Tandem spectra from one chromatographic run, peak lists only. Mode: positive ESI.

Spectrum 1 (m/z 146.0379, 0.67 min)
#m/z (Th)|height
64.947|6
73.017|4
88.965|4
90.959|4
91.026|100
92.030|10
96.979|5
101.989|4
103.983|5
105.978|7
116.025|6
117.032|70
118.039|71
119.044|11
120.045|4
121.995|6
123.992|19
128.039|4

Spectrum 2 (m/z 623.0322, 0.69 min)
#m/z (Th)|height
289.931|5
331.944|8
351.953|6
393.964|16
413.971|11
415.967|9
455.983|14
457.979|5
475.990|15
477.985|28
540.004|76
541.007|9
558.016|23
623.032|100

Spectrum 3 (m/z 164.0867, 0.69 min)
#m/z (Th)|height
77.008|4
79.025|10
84.931|4
95.022|5
103.027|20
105.019|7
105.044|100
106.046|10

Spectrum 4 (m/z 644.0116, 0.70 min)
#m/z (Th)|height
210.995|6
266.861|6
365.962|6
519.990|8
562.021|6
582.010|10
602.023|47
603.031|8
644.010|100

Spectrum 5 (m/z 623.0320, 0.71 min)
#m/z (Th)|height
269.924|4
289.931|6
291.927|4
331.944|10
351.953|6
393.964|19
413.971|11
415.967|12
455.984|16
457.980|5
475.990|19
477.986|33
540.004|82
541.007|10
558.015|26
623.032|100

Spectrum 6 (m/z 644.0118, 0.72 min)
#m/z (Th)|height
325.206|13
328.224|6
367.174|6
373.181|5
443.996|5
485.078|6
602.028|33
603.015|6
622.029|12
644.010|100

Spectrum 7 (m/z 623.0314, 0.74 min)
#m/z (Th)|height
289.932|7
290.916|4
291.927|4
331.944|10
351.951|8
353.948|4
393.964|20
413.971|13
415.967|12
455.983|18
457.980|6
475.990|21
477.985|34
478.985|4
540.004|87
541.005|12
558.015|27
623.032|100

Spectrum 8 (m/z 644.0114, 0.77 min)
#m/z (Th)|height
325.197|6
327.225|6
329.199|6
339.108|6
342.104|7
357.205|6
397.955|6
455.983|6
540.003|7
562.011|5
576.177|8
582.013|9
602.022|51
603.024|11
621.009|6
622.019|11
639.967|10
644.011|100

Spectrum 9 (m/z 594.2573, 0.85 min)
#m/z (Th)|height
239.085|1
248.090|10
249.094|1
292.087|1
351.123|20
352.126|4
353.127|1
413.177|20
414.179|6
415.182|1
429.171|2
594.256|100

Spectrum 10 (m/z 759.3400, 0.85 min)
#m/z (Th)|height
239.083|2
248.090|2
281.037|2
299.052|7
300.055|2
335.127|2
351.126|4
359.023|2
413.177|14
414.184|4
415.029|2
429.086|3
503.110|2
516.207|11
517.211|3
578.261|5
579.262|4
759.339|100

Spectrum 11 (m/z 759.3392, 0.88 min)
#m/z (Th)|height
149.022|3
239.081|5
281.036|3
299.050|8
300.051|4
341.010|3
351.127|4
359.019|6
413.178|10
415.033|4
416.028|3
429.079|3
429.171|6
503.109|4
516.206|13
517.208|3
578.263|4
759.338|100

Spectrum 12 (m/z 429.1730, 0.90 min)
#m/z (Th)|height
84.929|1
115.030|1
137.070|1
138.039|1
172.985|1
248.090|24
249.096|4
264.084|3
291.859|3
292.084|1
293.853|2
344.146|1
367.180|1
369.206|1
372.779|4
411.163|1
427.207|5
429.172|100

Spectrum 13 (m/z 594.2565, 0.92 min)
#m/z (Th)|height
150.070|8
221.067|5
248.092|9
268.146|8
278.124|4
299.045|4
351.124|23
352.122|5
355.061|11
357.064|5
374.660|4
397.167|4
413.176|21
420.165|4
457.143|6
469.700|4
498.158|7
594.253|100

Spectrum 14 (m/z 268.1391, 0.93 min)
#m/z (Th)|height
105.041|5
118.043|4
130.043|6
130.977|5
143.037|5
148.990|6
155.048|18
158.908|5
168.075|4
169.082|4
191.084|4
196.076|5
209.061|6
226.090|100
227.098|8
249.088|4
268.138|51

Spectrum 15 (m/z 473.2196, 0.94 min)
#m/z (Th)|height
106.039|27
114.066|37
142.063|42
150.070|100
151.068|26
162.033|15
179.061|27
226.086|18
243.065|30
268.117|41
268.137|53
269.142|77
270.145|15
295.152|33
338.678|19
343.670|17
409.201|14
420.154|20

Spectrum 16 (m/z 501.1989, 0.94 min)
#m/z (Th)|height
142.063|7
150.069|73
151.073|8
244.083|16
289.104|7
322.112|7
331.117|9
410.655|9
419.662|10
438.179|8
447.189|10
447.686|7
460.193|16
460.692|14
469.198|100
469.699|62
470.200|17
501.198|24

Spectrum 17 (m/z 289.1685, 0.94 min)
#m/z (Th)|height
105.043|20
109.039|33
119.060|21
131.062|21
145.079|38
147.059|36
149.075|25
151.054|18
159.095|19
161.075|23
163.090|15
173.076|43
191.088|20
203.089|24
229.142|31
233.102|100
271.156|13
289.167|20

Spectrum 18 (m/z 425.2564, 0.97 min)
#m/z (Th)|height
182.060|19
224.110|100
225.114|11

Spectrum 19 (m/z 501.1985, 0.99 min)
#m/z (Th)|height
142.063|8
150.069|97
151.071|15
244.082|28
267.094|9
289.105|8
308.118|8
322.113|7
331.119|13
410.658|15
419.662|15
420.154|9
447.183|18
460.195|22
469.198|100
469.700|66
470.202|24
501.197|36

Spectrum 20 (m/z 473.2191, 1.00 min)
#m/z (Th)|height
106.039|21
114.067|34
142.064|32
150.070|100
151.070|21
162.034|11
167.062|19
179.062|29
225.108|10
243.066|27
262.105|17
268.116|28
295.155|23
324.678|15
338.678|19
339.182|10
391.189|17
420.154|12

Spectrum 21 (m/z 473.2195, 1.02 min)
#m/z (Th)|height
106.037|28
114.066|25
123.064|13
142.064|27
150.070|100
151.065|27
162.036|28
179.063|26
243.065|42
268.115|34
269.120|25
295.152|25
324.680|12
326.110|12
338.676|12
339.183|15
391.189|28
420.151|18

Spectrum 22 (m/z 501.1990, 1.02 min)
#m/z (Th)|height
150.070|100
167.060|12
224.110|12
244.085|23
245.087|12
308.113|16
322.110|23
331.122|12
410.665|14
411.154|14
419.668|17
438.184|14
447.188|14
460.189|21
469.199|97
469.706|60
470.701|11
501.201|47

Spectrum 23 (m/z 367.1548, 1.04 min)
#m/z (Th)|height
109.038|3
188.902|3
202.066|16
217.103|2
248.090|4
289.154|3
347.177|2
367.155|100

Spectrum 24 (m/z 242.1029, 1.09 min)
#m/z (Th)|height
77.008|10
91.027|20
93.042|8
95.023|4
103.028|42
104.030|3
105.008|64
106.009|5
121.040|100
122.044|6

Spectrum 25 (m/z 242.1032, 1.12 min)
#m/z (Th)|height
91.025|7
93.042|15
95.020|3
103.027|23
105.007|34
105.043|5
121.040|100
122.041|5
169.079|4

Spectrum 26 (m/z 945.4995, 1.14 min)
#m/z (Th)|height
150.070|17
181.115|14
209.112|41
210.114|4
259.116|6
268.115|10
295.153|8
386.200|100
387.203|24
407.188|5
425.198|16
469.240|10
503.282|5
719.365|6
770.412|9
927.488|33
928.489|17
929.493|6

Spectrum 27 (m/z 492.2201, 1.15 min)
#m/z (Th)|height
150.069|71
274.131|45
275.137|8
309.122|6
331.137|7
354.146|6
393.102|6
433.682|9
434.179|6
442.683|8
449.146|8
470.206|8
470.709|7
483.215|16
483.717|8
487.160|11
488.155|5
492.219|100

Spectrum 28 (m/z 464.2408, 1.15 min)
#m/z (Th)|height
130.063|64
136.089|78
150.070|100
158.061|46
167.061|18
181.115|31
186.132|12
224.087|17
259.115|12
264.157|26
268.116|51
295.155|26
347.699|13
352.694|15
361.702|20
362.202|15
407.185|22
425.201|18

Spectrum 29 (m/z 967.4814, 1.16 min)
#m/z (Th)|height
343.221|1
420.190|1
421.159|1
483.218|1
492.219|5
492.721|3
493.227|1
501.224|1
644.010|1
879.429|1
923.453|3
924.462|1
949.471|1
967.482|100

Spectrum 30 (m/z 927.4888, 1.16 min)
#m/z (Th)|height
150.069|22
181.113|27
209.112|60
210.115|8
259.118|7
264.160|7
268.117|16
292.155|10
295.153|12
324.146|7
386.201|100
387.204|28
407.186|9
425.196|21
469.236|9
719.360|9
770.410|7
927.489|25

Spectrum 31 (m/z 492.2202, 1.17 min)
#m/z (Th)|height
130.061|7
150.069|81
151.073|9
158.060|6
274.132|49
275.135|9
331.138|12
345.136|9
354.142|9
433.678|17
434.178|6
449.138|7
470.209|11
470.706|6
483.216|12
483.715|11
487.157|15
492.220|100

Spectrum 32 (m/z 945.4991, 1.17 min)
#m/z (Th)|height
150.069|16
181.114|15
209.112|36
259.115|7
268.117|8
292.153|5
295.155|7
386.200|100
387.204|23
407.188|5
425.197|15
469.240|10
719.361|4
770.412|8
771.412|5
927.485|27
928.489|15
929.494|6

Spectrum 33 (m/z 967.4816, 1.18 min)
#m/z (Th)|height
120.054|1
150.071|2
167.035|1
243.063|1
343.223|1
359.027|1
420.181|4
492.222|4
492.719|3
622.029|2
644.012|2
850.409|1
851.406|1
923.445|4
924.458|1
948.469|1
950.468|2
967.481|100

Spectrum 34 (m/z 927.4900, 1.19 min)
#m/z (Th)|height
150.069|24
181.115|20
209.111|53
210.121|10
259.114|16
264.156|10
268.116|19
295.153|15
339.182|8
386.198|100
387.204|11
407.185|11
425.198|15
469.246|8
498.094|8
622.025|9
924.464|10
927.495|17

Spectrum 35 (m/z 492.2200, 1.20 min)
#m/z (Th)|height
150.070|100
151.075|14
274.131|57
275.137|11
309.123|10
331.140|11
354.140|16
393.097|9
425.175|8
433.676|10
434.179|13
449.141|15
470.206|13
470.709|15
483.216|23
483.719|17
487.160|9
492.219|87

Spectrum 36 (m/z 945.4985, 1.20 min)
#m/z (Th)|height
150.069|19
151.073|4
158.061|4
181.115|15
209.112|39
210.115|5
259.114|7
268.117|11
295.155|11
386.201|100
387.205|26
407.187|6
425.200|14
469.240|10
719.360|5
770.414|8
927.489|27
928.492|19

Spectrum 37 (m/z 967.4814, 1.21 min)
#m/z (Th)|height
90.947|3
239.079|2
243.101|4
268.111|3
269.120|3
295.161|5
328.144|2
342.210|3
356.057|3
417.211|3
420.146|4
420.187|9
622.030|6
644.002|4
947.438|2
949.447|3
967.482|100

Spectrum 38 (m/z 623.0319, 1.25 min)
#m/z (Th)|height
289.932|6
331.945|9
351.952|7
353.947|4
393.963|16
395.960|4
413.971|11
415.966|10
455.983|15
457.981|5
475.991|18
477.985|29
540.004|79
541.006|10
558.016|26
623.032|100

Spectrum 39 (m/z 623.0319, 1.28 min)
#m/z (Th)|height
289.932|6
290.916|4
331.944|9
351.952|8
373.957|4
393.963|19
413.970|12
415.967|12
455.982|15
457.979|6
475.990|20
477.986|34
478.985|4
540.004|86
541.008|10
558.016|29
623.032|100

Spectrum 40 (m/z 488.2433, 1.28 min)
#m/z (Th)|height
106.040|59
114.066|29
142.065|48
150.069|100
151.073|17
179.063|14
185.077|13
243.064|41
255.105|54
295.154|31
308.149|52
327.165|13
344.698|12
353.704|20
358.695|17
420.152|16
485.108|29
486.111|30

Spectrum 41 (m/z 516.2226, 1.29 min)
#m/z (Th)|height
150.071|48
151.072|6
244.083|19
296.138|6
346.148|7
392.657|8
403.667|7
412.667|7
462.210|13
462.706|12
475.216|16
475.723|7
484.223|100
484.722|59
485.227|26
494.217|6
507.218|12
516.223|50

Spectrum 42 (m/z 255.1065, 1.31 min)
#m/z (Th)|height
84.934|6
93.041|8
95.057|4
110.044|4
158.906|7
164.928|5
176.923|4
184.021|4
197.012|4
213.058|25
214.062|9
255.105|100

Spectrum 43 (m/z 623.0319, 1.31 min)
#m/z (Th)|height
289.931|6
331.944|8
351.951|6
393.964|15
395.962|4
413.970|11
415.966|10
455.982|13
457.978|5
475.990|17
477.986|28
540.004|78
541.006|9
558.016|24
623.032|100

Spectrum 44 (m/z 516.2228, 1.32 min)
#m/z (Th)|height
150.070|74
151.072|9
244.081|17
282.118|7
301.125|7
323.139|12
346.145|7
425.679|8
453.706|7
462.214|14
462.709|8
475.218|17
475.719|8
484.221|100
484.725|76
485.225|18
507.221|9
516.223|43

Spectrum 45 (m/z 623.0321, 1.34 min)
#m/z (Th)|height
289.932|4
331.944|7
351.951|6
393.964|16
413.971|10
415.967|9
455.984|13
457.977|4
475.990|13
477.985|27
540.004|79
541.007|9
558.016|24
623.031|100

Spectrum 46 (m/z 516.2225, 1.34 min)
#m/z (Th)|height
142.061|7
150.070|57
244.085|16
247.036|8
255.106|8
295.122|10
337.133|9
425.683|9
453.203|10
462.210|14
462.705|9
475.215|15
476.214|10
484.222|100
484.724|43
485.230|19
507.219|14
516.223|44

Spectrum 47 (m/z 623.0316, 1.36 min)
#m/z (Th)|height
289.932|5
331.944|8
333.940|4
351.952|6
393.963|16
413.970|9
415.967|10
455.983|14
457.978|4
475.990|17
477.985|28
540.003|81
541.007|8
558.015|25
623.032|100

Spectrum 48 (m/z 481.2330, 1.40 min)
#m/z (Th)|height
130.062|63
150.070|100
151.073|11
158.060|48
167.061|12
170.077|68
171.081|11
215.101|23
220.117|15
224.088|19
243.098|11
259.116|14
268.116|51
295.154|18
298.145|15
369.688|15
378.696|11
407.187|12

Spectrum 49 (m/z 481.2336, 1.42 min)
#m/z (Th)|height
120.055|10
130.063|59
150.070|100
151.071|12
158.060|48
167.061|12
170.076|64
215.102|24
224.087|17
243.098|10
259.117|12
268.116|52
295.154|16
298.144|16
369.687|10
378.692|10
407.187|19
425.201|11

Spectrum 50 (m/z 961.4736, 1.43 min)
#m/z (Th)|height
150.070|34
158.061|10
187.103|9
215.102|25
243.098|47
244.102|9
259.116|10
268.115|19
295.154|7
339.188|8
420.185|100
421.189|25
425.196|20
503.226|11
644.011|10
719.360|7
804.403|7
961.473|15

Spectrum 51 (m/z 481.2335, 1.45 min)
#m/z (Th)|height
120.056|18
130.062|82
150.070|100
151.074|14
158.060|58
167.061|14
170.077|55
187.104|15
215.102|25
224.086|26
259.114|16
268.117|60
269.119|11
295.155|14
298.144|20
308.122|10
378.695|14
407.186|21

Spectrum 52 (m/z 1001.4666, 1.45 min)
#m/z (Th)|height
386.205|1
391.186|1
409.212|1
456.111|1
509.209|4
509.715|3
620.803|1
644.014|1
747.192|1
885.388|1
915.410|1
957.447|2
958.448|1
982.568|1
983.461|2
984.470|1
998.467|1
1001.465|100

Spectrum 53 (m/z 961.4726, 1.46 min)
#m/z (Th)|height
150.069|34
158.060|12
215.100|25
243.099|36
259.115|15
268.117|18
339.185|46
341.198|16
357.196|14
420.186|100
421.188|25
425.198|17
503.227|14
644.011|63
957.436|51
958.445|95
959.444|32
961.478|14

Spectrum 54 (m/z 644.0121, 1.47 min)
#m/z (Th)|height
325.202|8
327.178|9
327.217|7
393.963|5
414.181|6
414.946|5
455.971|6
487.194|15
582.022|7
602.021|46
603.034|7
622.038|7
637.981|6
639.963|7
640.996|5
644.008|100

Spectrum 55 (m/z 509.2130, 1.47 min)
#m/z (Th)|height
150.069|100
151.071|10
158.062|7
308.116|52
309.117|9
340.111|8
348.132|10
429.158|7
449.141|8
450.147|8
450.671|17
451.172|21
478.198|7
487.157|17
487.199|14
500.204|18
500.704|15
509.211|85

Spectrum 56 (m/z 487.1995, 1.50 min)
#m/z (Th)|height
140.084|12
150.069|100
151.073|9
167.059|7
168.082|12
266.087|9
308.118|29
309.119|10
326.115|10
340.111|7
428.658|13
449.142|8
465.186|10
465.688|9
478.189|18
478.697|6
485.108|26
487.199|61

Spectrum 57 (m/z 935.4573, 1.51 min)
#m/z (Th)|height
120.055|7
150.069|23
187.104|7
215.100|17
243.098|49
244.099|9
268.117|5
295.152|10
326.141|7
363.155|6
381.169|15
420.186|100
421.190|33
503.221|6
675.338|7
804.396|6
917.445|20
918.450|16

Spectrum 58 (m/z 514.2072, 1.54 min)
#m/z (Th)|height
140.085|11
150.069|42
244.083|9
294.117|7
321.124|10
335.121|10
344.127|12
423.668|7
432.679|8
433.175|8
460.695|10
473.198|11
474.204|7
482.206|100
482.708|55
483.207|19
483.710|9
514.205|33

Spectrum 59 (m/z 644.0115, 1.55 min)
#m/z (Th)|height
273.891|6
325.160|5
327.222|8
339.184|8
386.856|5
480.965|5
485.095|6
509.162|6
536.776|6
602.025|33
603.028|9
617.965|6
622.032|12
622.987|5
644.012|100

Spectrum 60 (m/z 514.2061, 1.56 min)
#m/z (Th)|height
142.062|15
150.069|57
151.070|19
179.062|19
227.988|19
229.985|12
243.064|24
244.081|16
268.115|17
321.135|13
326.105|11
423.663|21
460.193|16
473.200|17
482.208|100
482.707|50
483.209|23
514.206|19

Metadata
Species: Cyanobacteria
Mass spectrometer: maXis
Preparation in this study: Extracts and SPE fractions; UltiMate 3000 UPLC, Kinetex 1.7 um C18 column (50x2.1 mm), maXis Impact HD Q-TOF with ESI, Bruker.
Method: C18 reversed phase, ESI, maXis Q-TOF
Data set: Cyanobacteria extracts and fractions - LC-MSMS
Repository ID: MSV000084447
